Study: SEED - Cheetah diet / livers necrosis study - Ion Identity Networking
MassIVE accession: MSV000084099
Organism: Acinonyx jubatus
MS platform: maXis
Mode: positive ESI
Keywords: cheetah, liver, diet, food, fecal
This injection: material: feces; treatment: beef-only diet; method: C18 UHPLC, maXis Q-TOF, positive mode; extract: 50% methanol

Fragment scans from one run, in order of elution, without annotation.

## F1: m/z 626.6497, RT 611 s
mz  RelativeIntensity
623.0320  999
624.0318  807
190.9006  124
541.0109  115
625.0413  104
355.0682  85
559.0217  74
622.0380  57
415.9772  51
456.9957  48

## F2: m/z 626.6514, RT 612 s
mz  RelativeIntensity
623.0310  999
624.0302  647
541.0087  191
625.0374  120
478.9942  91
559.0249  85
190.9004  81
393.9769  78
540.0088  78
542.0085  54

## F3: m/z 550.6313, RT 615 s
mz  RelativeIntensity
550.6304  999
298.3460  58
547.3718  35
318.7909  28
336.8012  28
299.0561  24

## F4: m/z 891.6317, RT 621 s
mz  RelativeIntensity
355.0698  999
299.0620  375
371.1010  336
356.0688  304
429.0840  300
359.0315  263
223.0633  214
357.0672  214
281.0493  194
372.0963  148

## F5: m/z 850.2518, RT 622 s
mz  RelativeIntensity
355.0699  999
371.1017  345
356.0712  309
299.0627  297
359.0281  283
429.0889  267
223.0630  218
357.0682  209
285.0102  163
281.0509  149

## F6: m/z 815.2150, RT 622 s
mz  RelativeIntensity
355.0699  999
299.0617  455
356.0702  317
239.0952  295
281.0516  231
359.0295  197
415.0354  188
285.0102  183
221.0839  179
149.0441  153

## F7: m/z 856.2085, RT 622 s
mz  RelativeIntensity
856.2067  999
357.0685  531
355.0710  435
356.0688  365
358.0681  218
299.0653  194
373.1005  179
371.1036  168
223.0641  160
372.0999  142

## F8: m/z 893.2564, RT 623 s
mz  RelativeIntensity
355.0696  999
356.0704  327
429.0860  241
359.0274  236
299.0624  234
371.1024  208
357.0677  168
285.0100  130
281.0514  122
239.0951  118

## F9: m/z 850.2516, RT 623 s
mz  RelativeIntensity
355.0695  999
371.1011  374
356.0700  351
299.0620  302
359.0292  262
429.0881  226
223.0632  216
357.0677  189
341.0173  163
285.0097  146

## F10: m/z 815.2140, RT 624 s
mz  RelativeIntensity
355.0707  999
299.0614  500
356.0703  343
239.0952  328
149.0440  259
285.0102  241
281.0504  241
221.0845  235
225.0424  213
357.0654  186

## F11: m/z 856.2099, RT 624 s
mz  RelativeIntensity
856.2071  999
357.0706  411
355.0684  369
356.0689  348
361.0249  240
223.0635  234
359.0286  169
371.0982  152
299.0633  151
358.0679  116

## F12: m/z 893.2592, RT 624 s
mz  RelativeIntensity
355.0694  999
299.0602  380
371.1001  329
359.0283  323
356.0713  300
223.0643  261
429.0868  228
360.0261  160
341.0203  137
281.0507  128

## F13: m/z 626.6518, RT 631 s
mz  RelativeIntensity
623.0323  999
624.0352  781
541.0122  147
542.0096  88
540.0068  79
559.0214  78
478.0072  64
394.9760  53
625.0347  49
223.0648  45

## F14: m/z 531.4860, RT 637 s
mz  RelativeIntensity
531.4878  999
318.7918  102
336.8045  84
408.7899  75
406.7944  67
426.7924  60
361.7959  53
381.8000  52
363.1692  46
363.7889  45

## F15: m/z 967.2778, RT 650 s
mz  RelativeIntensity
355.0699  999
429.0883  533
299.0612  303
371.1013  290
359.0263  264
356.0710  253
357.0685  205
430.0865  190
445.1191  163
341.0146  156

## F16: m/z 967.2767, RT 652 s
mz  RelativeIntensity
355.0696  999
429.0907  652
359.0275  528
299.0632  381
371.1002  370
430.0895  331
357.0720  326
356.0714  326
239.0931  202
341.0155  182

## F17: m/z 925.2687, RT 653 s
mz  RelativeIntensity
355.0703  999
371.1003  447
359.0281  418
429.0898  341
356.0712  332
299.0607  269
922.0136  251
223.0610  224
357.0704  222
445.1226  192

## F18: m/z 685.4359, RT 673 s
mz  RelativeIntensity
685.4363  999

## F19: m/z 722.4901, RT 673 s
mz  RelativeIntensity
685.4347  999
551.3281  328
686.4380  297
607.3909  260
495.2654  230
663.4539  177
552.3318  127
608.3969  98
664.4601  88
496.2738  74

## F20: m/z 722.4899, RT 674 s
mz  RelativeIntensity
685.4350  999
686.4384  310
495.2667  276
551.3284  230
607.3918  214
663.4512  160
496.2703  117
552.3334  80
608.3978  75
664.4526  57

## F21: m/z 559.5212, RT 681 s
mz  RelativeIntensity
559.5161  999
323.1423  58

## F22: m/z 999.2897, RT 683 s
mz  RelativeIntensity
355.0707  999
359.0265  393
371.1024  385
429.0882  347
356.0714  340
373.0948  215
445.1166  190
285.0100  180
299.0643  180
223.0651  166

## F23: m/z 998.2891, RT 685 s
mz  RelativeIntensity
355.0694  999
371.1012  519
429.0881  507
299.0610  396
356.0700  376
359.0289  337
445.1188  270
430.0924  187
357.0686  173
285.0072  159

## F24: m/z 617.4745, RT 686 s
mz  RelativeIntensity
559.5180  999
560.5202  424
540.0056  363
477.9865  208
558.0190  129
393.9713  107
561.5211  96
475.9944  79
413.9763  62
331.9502  52

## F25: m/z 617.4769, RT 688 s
mz  RelativeIntensity
559.5167  999
560.5246  375
540.0042  354
558.0199  151
477.9899  100
475.9969  95
561.5283  78
615.5721  55
331.9564  54
455.9876  52

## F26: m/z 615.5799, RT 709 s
mz  RelativeIntensity
615.5812  999
615.6976  7

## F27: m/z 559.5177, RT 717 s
mz  RelativeIntensity
559.5176  999
107.9646  90
